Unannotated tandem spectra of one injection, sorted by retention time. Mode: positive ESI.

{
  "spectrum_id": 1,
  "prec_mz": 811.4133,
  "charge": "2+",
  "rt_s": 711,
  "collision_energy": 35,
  "peaks": [[736.781,100],[680.239,52],[737.483,38],[788.518,26],[681.005,20],[1165.519,18],[722.939,16],[666.202,14],[1222.514,10],[793.669,8],[728.072,7],[1066.467,7],[1164.424,6],[1166.502,6],[666.905,5],[802.028,4],[1065.442,4],[995.441,4],[1221.457,4],[1223.433,3],[308.189,3],[1359.662,3]]
}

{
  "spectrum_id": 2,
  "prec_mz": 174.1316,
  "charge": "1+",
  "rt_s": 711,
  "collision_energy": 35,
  "peaks": [[156.158,100],[153.063,47],[132.105,29],[146.073,16],[151.071,9],[118.032,7],[129.155,7],[133.042,7],[157.083,6],[130.127,6],[159.111,3],[57.009,3],[102.026,3],[139.012,2]]
}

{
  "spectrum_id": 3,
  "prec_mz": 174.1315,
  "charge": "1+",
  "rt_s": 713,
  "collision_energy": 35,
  "peaks": [[156.167,100],[128.094,53],[164.938,23],[146.071,19],[162.098,18],[157.138,16],[145.080,13],[118.113,11],[142.116,11],[159.207,9],[150.976,9],[130.971,7],[139.122,4],[144.085,3]]
}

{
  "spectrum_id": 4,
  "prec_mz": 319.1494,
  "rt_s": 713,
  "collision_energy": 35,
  "peaks": [[132.141,100],[187.965,3]]
}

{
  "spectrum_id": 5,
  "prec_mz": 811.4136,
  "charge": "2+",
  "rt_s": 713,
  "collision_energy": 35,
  "peaks": [[736.978,100],[680.502,50],[788.478,21],[1165.482,20],[722.940,15],[736.298,12],[679.792,11],[666.256,9],[1066.457,7],[1164.392,7],[728.102,7],[1166.539,6],[1222.486,6],[793.668,5],[737.917,5],[1065.482,3],[802.316,3],[995.417,3],[1221.460,3],[667.091,3],[1067.417,3],[1223.464,2]]
}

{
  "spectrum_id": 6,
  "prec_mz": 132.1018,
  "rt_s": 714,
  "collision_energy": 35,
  "peaks": [[86.107,100]]
}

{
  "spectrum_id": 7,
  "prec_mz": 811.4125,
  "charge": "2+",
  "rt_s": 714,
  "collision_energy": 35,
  "peaks": [[736.820,100],[680.547,39],[737.521,29],[788.481,22],[1165.469,18],[666.445,16],[722.944,13],[793.694,13],[679.946,9],[1066.393,9],[1164.464,9],[1222.561,7],[1065.403,5],[1166.470,5],[728.692,4],[1221.688,4],[995.499,3],[456.116,3],[1223.672,3],[794.534,3],[727.955,3],[789.575,3]]
}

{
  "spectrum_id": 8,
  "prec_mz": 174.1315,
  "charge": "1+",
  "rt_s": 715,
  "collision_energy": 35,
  "peaks": [[156.096,100],[132.171,50],[128.168,42],[153.152,32],[150.944,13],[142.180,13],[165.167,12],[102.100,12],[144.159,10],[157.096,9],[161.932,9],[146.131,8],[104.937,2]]
}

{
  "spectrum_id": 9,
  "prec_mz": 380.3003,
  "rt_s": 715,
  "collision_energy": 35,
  "peaks": [[311.921,100],[249.108,17]]
}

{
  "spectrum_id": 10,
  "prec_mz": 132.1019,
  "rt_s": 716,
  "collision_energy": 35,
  "peaks": [[86.072,100]]
}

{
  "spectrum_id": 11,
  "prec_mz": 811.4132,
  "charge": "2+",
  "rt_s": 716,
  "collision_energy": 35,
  "peaks": [[736.922,100],[680.542,34],[1165.482,14],[679.928,13],[788.305,12],[722.811,11],[666.232,9],[793.872,8],[1164.455,7],[1222.513,7],[789.002,5],[1166.518,5],[1066.436,4],[728.166,4],[723.598,4],[802.047,4],[1065.423,4],[667.034,3],[995.546,3],[737.956,3],[1221.475,3]]
}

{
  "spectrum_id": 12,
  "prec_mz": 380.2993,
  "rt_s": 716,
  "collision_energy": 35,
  "peaks": [[311.905,100],[249.132,16]]
}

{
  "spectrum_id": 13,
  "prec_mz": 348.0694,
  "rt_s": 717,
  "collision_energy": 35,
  "peaks": [[136.088,100],[330.098,16],[119.105,6],[268.195,3]]
}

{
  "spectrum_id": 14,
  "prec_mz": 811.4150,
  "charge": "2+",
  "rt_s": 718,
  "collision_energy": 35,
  "peaks": [[736.917,100],[680.536,39],[788.493,21],[1165.537,15],[722.943,13],[679.902,13],[666.398,11],[793.745,7],[1164.511,7],[1066.429,6],[1222.536,6],[737.929,5],[1166.557,5],[1065.484,4],[727.915,4],[995.479,3],[681.465,3],[728.647,3],[665.730,3],[1221.468,2],[994.394,2]]
}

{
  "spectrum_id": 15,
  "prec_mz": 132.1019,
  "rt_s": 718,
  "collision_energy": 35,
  "peaks": [[86.089,100]]
}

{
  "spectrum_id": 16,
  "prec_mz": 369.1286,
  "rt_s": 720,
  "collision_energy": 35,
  "peaks": [[182.122,100],[165.086,14],[136.064,6],[147.158,2]]
}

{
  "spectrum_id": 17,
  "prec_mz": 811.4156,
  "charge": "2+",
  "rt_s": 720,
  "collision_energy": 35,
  "peaks": [[736.925,100],[680.414,55],[1165.520,16],[722.884,13],[666.382,12],[788.323,12],[1164.562,8],[1222.500,8],[738.026,7],[788.993,7],[793.607,7],[1066.459,6],[1166.479,6],[728.087,5],[681.420,4],[1065.488,4],[995.424,3],[802.153,3],[994.386,2],[1067.485,2]]
}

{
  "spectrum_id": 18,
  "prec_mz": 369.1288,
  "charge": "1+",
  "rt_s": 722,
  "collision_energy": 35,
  "peaks": [[182.103,100],[165.133,13],[136.126,6]]
}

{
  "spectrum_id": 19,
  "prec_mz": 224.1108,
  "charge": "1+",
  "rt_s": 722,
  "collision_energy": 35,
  "peaks": [[207.218,100],[206.091,97],[182.902,69],[196.208,27],[177.958,26],[208.176,22],[138.114,14],[179.989,12],[158.986,11],[165.112,9],[179.073,7],[197.050,6],[200.852,6],[190.196,5],[189.061,5],[160.956,5],[188.210,4],[160.184,4],[134.138,4],[150.099,3],[186.186,3],[128.972,3]]
}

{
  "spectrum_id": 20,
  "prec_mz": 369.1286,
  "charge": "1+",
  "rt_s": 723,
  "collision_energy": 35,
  "peaks": [[182.060,100],[165.114,13],[136.158,5]]
}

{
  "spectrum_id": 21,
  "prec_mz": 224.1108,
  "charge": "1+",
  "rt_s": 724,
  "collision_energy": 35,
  "peaks": [[207.156,100],[183.108,68],[206.046,26],[178.063,14],[195.969,11],[208.003,9],[160.022,7],[178.926,7],[179.924,5],[188.213,5],[189.041,3],[72.103,3],[199.021,3],[154.116,3],[181.106,3],[196.876,3],[148.125,2],[136.031,2],[189.980,2]]
}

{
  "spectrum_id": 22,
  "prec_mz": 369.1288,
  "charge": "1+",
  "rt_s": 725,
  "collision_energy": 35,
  "peaks": [[182.094,100],[165.093,15]]
}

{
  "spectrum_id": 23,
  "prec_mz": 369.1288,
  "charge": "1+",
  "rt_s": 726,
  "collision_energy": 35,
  "peaks": [[182.082,100],[165.068,14],[136.108,5],[147.039,2]]
}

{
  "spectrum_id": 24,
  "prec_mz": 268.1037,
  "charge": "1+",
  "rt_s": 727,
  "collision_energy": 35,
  "peaks": [[136.091,100]]
}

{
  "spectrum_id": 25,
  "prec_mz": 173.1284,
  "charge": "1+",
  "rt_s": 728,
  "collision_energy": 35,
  "peaks": [[155.163,100],[144.851,66],[132.096,52],[117.128,48],[101.133,40],[127.151,28],[90.085,19],[146.843,14],[158.145,8],[109.143,8],[111.111,7],[156.835,4],[113.154,4]]
}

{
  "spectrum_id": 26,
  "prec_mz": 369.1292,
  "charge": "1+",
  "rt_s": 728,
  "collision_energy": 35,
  "peaks": [[182.058,100],[327.225,83],[323.104,81],[350.850,65],[328.370,40],[236.982,35],[135.984,33],[306.114,30],[230.137,28],[360.236,25],[295.259,24],[131.120,21],[354.247,20],[123.020,19],[285.182,16],[278.170,16],[345.318,14],[324.881,14],[326.101,13],[331.145,12],[304.189,12],[165.058,11]]
}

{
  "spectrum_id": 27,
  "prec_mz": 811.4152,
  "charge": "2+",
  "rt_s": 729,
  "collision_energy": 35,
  "peaks": [[736.949,100],[680.328,44],[788.508,23],[722.998,16],[1165.537,14],[681.041,12],[666.169,10],[1164.512,8],[1222.543,8],[793.653,7],[1066.528,7],[728.151,6],[1166.544,5],[737.955,5],[666.899,4],[1065.460,4],[995.403,4],[802.003,3],[1223.519,2],[794.388,2],[1067.531,2],[1221.496,2]]
}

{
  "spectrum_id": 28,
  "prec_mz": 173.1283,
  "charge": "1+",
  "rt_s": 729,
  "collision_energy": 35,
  "peaks": [[155.075,100],[164.086,94],[132.152,73],[129.062,43],[152.015,36],[127.160,24],[156.154,17],[160.810,12],[128.105,9],[144.171,5],[122.119,5],[94.904,5],[71.982,5],[118.921,4],[89.076,2]]
}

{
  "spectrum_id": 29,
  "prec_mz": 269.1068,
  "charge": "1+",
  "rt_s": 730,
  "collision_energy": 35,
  "peaks": [[137.091,100],[136.097,76]]
}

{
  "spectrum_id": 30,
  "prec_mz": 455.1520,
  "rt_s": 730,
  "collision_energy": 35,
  "peaks": [[268.143,100],[326.023,46],[324.092,24],[136.045,10],[392.316,10],[438.186,8],[439.245,7],[437.210,7],[293.214,7],[390.259,6],[308.298,5],[303.172,5],[409.176,4],[366.235,4],[411.355,3],[433.205,3],[397.314,3],[425.733,3],[244.025,2],[446.544,2],[299.250,2]]
}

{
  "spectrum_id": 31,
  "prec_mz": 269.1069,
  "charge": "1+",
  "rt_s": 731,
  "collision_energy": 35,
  "peaks": [[137.069,100],[136.085,88]]
}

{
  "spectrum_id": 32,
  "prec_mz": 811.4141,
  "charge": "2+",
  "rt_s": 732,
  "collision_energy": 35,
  "peaks": [[736.765,100],[680.211,54],[737.466,30],[788.423,25],[1165.482,21],[722.961,16],[680.922,15],[666.162,12],[793.992,9],[1222.477,8],[1164.505,8],[728.098,7],[1066.414,7],[1166.521,6],[793.235,5],[666.913,5],[1065.357,4],[995.392,4],[1221.432,4],[802.153,3],[1223.548,3],[308.310,3]]
}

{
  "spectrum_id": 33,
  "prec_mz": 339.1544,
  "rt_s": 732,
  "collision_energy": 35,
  "peaks": [[160.126,100],[177.052,60],[322.138,55],[132.175,8],[207.117,7],[227.042,3],[208.180,3],[202.232,2],[321.050,2],[292.192,2],[201.176,2]]
}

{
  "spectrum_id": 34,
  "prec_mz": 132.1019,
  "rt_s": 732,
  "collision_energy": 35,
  "peaks": [[86.113,100]]
}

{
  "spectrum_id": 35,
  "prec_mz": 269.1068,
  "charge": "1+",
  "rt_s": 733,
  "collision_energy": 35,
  "peaks": [[137.074,100],[136.060,90]]
}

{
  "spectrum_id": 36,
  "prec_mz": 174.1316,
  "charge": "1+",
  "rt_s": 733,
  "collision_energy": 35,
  "peaks": [[132.168,100],[156.187,95],[118.126,19],[150.943,17],[130.124,15],[161.801,11],[153.012,11],[133.089,8],[129.139,7],[109.902,7],[102.129,7],[131.052,5],[93.962,4],[118.877,3],[156.963,3]]
}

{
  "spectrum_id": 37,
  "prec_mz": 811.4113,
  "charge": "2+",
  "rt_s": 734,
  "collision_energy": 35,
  "peaks": [[737.036,100],[680.232,41],[1165.539,18],[788.493,17],[736.431,15],[722.971,15],[681.018,14],[666.551,11],[1164.551,6],[1222.580,6],[794.174,6],[1166.557,5],[793.342,4],[1066.446,4],[727.805,3],[1065.459,3],[995.511,3],[728.517,3],[1221.829,3],[1223.752,2],[657.867,2],[665.741,2]]
}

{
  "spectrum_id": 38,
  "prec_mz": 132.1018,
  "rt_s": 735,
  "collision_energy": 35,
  "peaks": [[86.092,100]]
}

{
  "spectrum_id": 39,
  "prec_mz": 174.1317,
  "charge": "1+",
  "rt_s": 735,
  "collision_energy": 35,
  "peaks": [[132.129,100],[128.160,84],[156.131,72],[146.031,33],[118.098,26],[114.091,25],[142.149,20],[157.166,18],[145.050,18],[99.974,12],[81.064,11],[132.983,9],[86.091,8],[91.055,6],[159.129,6],[106.978,6],[131.046,5],[115.135,5],[147.103,5],[102.087,4],[154.181,4],[90.069,4]]
}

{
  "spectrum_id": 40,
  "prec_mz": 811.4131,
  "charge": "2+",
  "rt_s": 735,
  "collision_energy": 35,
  "peaks": [[736.922,100],[680.245,41],[788.555,18],[1165.496,15],[680.992,15],[722.942,14],[666.162,10],[1164.641,8],[1222.564,7],[1066.473,6],[1166.479,6],[793.969,5],[728.039,5],[995.483,4],[793.291,4],[666.823,4],[802.243,3],[737.917,3],[1065.425,3],[439.099,2],[456.281,2],[1221.499,2]]
}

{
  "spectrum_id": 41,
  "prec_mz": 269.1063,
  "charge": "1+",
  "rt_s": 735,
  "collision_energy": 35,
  "peaks": [[137.091,100],[136.088,79]]
}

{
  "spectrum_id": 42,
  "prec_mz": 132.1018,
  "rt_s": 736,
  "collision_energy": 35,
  "peaks": [[86.122,100]]
}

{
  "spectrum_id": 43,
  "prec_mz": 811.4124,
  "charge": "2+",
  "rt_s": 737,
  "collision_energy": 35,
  "peaks": [[736.761,100],[680.210,51],[737.485,34],[788.502,21],[1165.513,21],[666.214,15],[681.005,13],[722.874,12],[1222.520,10],[1066.513,8],[1164.470,7],[794.076,6],[727.981,6],[995.436,4],[793.425,4],[667.123,4],[1065.408,3],[723.664,3],[1166.468,3],[1223.511,3],[308.280,3],[802.038,3]]
}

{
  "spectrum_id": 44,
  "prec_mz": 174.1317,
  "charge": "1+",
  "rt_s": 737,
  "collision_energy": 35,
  "peaks": [[156.141,100],[132.137,68],[165.091,40],[157.102,23],[118.146,19],[132.975,12],[154.113,11],[157.951,11],[159.201,8],[86.119,6],[131.135,5],[62.073,3],[125.908,3],[127.091,3],[152.044,3],[87.013,3],[77.094,3],[78.993,2]]
}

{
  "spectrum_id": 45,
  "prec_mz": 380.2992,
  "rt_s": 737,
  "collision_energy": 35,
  "peaks": [[311.944,100],[249.093,20]]
}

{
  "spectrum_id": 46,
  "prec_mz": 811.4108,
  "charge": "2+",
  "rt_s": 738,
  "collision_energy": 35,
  "peaks": [[736.928,100],[680.720,32],[788.561,17],[680.015,15],[666.341,14],[1165.545,14],[793.671,9],[1164.666,8],[722.779,7],[1222.527,7],[1066.524,6],[723.389,5],[728.141,5],[1221.555,5],[737.920,4],[1166.499,4],[1065.478,4],[794.465,3],[802.216,3],[994.474,2],[995.553,2],[308.272,2]]
}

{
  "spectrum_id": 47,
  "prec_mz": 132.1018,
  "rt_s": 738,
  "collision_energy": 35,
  "peaks": [[86.110,100]]
}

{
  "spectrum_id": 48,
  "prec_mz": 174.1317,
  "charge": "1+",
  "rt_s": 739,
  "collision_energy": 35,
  "peaks": [[132.152,100],[156.076,93],[154.130,75],[118.082,27],[157.929,25],[145.159,22],[133.073,17],[157.143,14],[130.842,14],[146.141,13],[164.801,12],[161.084,12],[119.123,8],[162.999,7],[159.094,5],[84.047,4],[130.139,4],[100.129,4],[85.998,4],[126.036,3],[127.132,3],[102.135,2]]
}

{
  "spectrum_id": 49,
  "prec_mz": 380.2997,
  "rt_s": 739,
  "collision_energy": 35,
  "peaks": [[311.972,100],[249.110,13]]
}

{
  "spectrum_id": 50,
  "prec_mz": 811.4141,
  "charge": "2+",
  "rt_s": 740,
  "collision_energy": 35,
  "peaks": [[737.001,100],[680.390,58],[1165.494,16],[666.475,13],[722.820,13],[736.314,13],[788.271,12],[793.632,9],[1222.496,8],[788.913,8],[1164.610,7],[728.127,6],[1166.499,5],[1066.392,5],[802.091,5],[737.892,5],[681.405,4],[1065.375,4],[723.568,4],[1067.440,3],[794.471,3],[995.470,3]]
}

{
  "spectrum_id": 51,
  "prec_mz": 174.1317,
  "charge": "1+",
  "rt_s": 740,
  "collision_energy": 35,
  "peaks": [[156.078,100],[153.194,95],[132.049,52],[154.153,51],[128.139,37],[161.916,32],[164.997,31],[146.076,31],[114.095,28],[144.890,27],[118.094,23],[159.085,11],[131.045,10],[132.995,10],[157.161,9],[141.867,5],[70.879,4],[83.013,4],[85.027,2],[101.011,2],[76.063,2],[87.032,2]]
}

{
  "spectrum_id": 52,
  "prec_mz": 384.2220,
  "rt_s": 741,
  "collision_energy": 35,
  "peaks": [[132.097,100],[366.104,16],[264.020,9],[222.019,8],[253.016,3],[316.011,3],[348.184,3]]
}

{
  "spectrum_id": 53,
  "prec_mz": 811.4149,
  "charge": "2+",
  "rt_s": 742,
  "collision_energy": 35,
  "peaks": [[736.934,100],[680.248,39],[788.459,17],[1165.552,16],[680.980,12],[666.509,12],[722.828,8],[793.611,7],[1164.501,6],[1222.536,6],[1066.483,6],[737.904,5],[1166.550,5],[1065.509,4],[728.144,3],[723.540,3],[1223.594,3],[308.221,2],[995.347,2],[994.385,2],[1221.469,2],[665.749,2]]
}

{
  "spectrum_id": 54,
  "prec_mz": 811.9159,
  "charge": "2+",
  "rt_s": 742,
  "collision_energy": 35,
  "peaks": [[737.178,100],[681.007,30],[680.322,27],[737.965,24],[788.765,17],[1166.432,12],[723.534,11],[666.999,10],[794.138,9],[1165.498,8],[666.257,6],[722.775,5],[1223.623,5],[1067.460,5],[728.172,5],[789.430,5],[1222.587,4],[1066.428,4],[1164.582,4],[1167.556,4],[802.578,4],[996.409,3]]
}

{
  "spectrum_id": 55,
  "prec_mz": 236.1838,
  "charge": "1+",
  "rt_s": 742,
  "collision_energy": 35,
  "peaks": [[86.075,100],[87.092,61],[166.156,13]]
}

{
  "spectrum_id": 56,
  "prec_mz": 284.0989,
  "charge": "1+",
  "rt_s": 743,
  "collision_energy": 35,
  "peaks": [[152.106,100]]
}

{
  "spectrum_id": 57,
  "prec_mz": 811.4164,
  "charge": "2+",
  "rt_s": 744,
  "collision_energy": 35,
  "peaks": [[737.052,100],[680.545,50],[736.436,22],[1165.465,18],[788.293,15],[722.943,15],[679.761,12],[793.692,11],[666.211,11],[1222.542,9],[1066.417,9],[1164.510,8],[789.168,7],[1166.517,6],[666.975,5],[1221.562,5],[737.976,5],[802.146,5],[995.341,4],[728.555,4],[1065.394,4],[727.729,4]]
}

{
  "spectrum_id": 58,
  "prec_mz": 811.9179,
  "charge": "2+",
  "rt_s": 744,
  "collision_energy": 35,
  "peaks": [[737.356,100],[680.941,49],[736.658,34],[680.173,24],[738.011,21],[788.839,20],[1166.553,16],[666.689,15],[723.480,14],[1165.524,13],[789.601,10],[793.956,9],[1223.542,6],[1222.484,6],[722.593,6],[1067.453,5],[1164.481,5],[802.445,5],[794.724,5],[1066.521,5],[667.409,4],[728.957,4]]
}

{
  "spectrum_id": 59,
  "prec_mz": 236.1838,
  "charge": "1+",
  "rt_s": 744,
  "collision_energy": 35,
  "peaks": [[86.092,100],[87.092,60],[166.077,11]]
}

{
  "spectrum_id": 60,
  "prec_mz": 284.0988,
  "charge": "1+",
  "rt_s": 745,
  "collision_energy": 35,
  "peaks": [[152.057,100]]
}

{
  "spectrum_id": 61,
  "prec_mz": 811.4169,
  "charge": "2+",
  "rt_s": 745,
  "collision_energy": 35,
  "peaks": [[736.895,100],[680.250,39],[1165.509,16],[680.953,14],[666.395,13],[788.315,12],[722.849,11],[1164.493,8],[793.626,8],[1222.455,7],[728.153,6],[1166.595,6],[788.984,6],[1066.480,6],[737.880,5],[802.181,4],[723.501,3],[995.389,3],[1065.473,3],[994.462,3],[1221.428,2]]
}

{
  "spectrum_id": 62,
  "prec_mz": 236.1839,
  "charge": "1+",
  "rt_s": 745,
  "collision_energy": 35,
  "peaks": [[86.084,100],[87.092,56],[166.135,17]]
}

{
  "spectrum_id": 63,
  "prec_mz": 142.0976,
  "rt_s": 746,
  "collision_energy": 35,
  "peaks": [[97.958,100],[124.016,18],[114.144,15],[133.076,3]]
}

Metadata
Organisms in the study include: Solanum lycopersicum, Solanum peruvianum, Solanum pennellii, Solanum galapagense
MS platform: LTQ-FT (Thermo Fisher Scientific)
Run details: cultivar: Micro-Tom; tissue: fruit; organism: Solanum lycopersicum
Study: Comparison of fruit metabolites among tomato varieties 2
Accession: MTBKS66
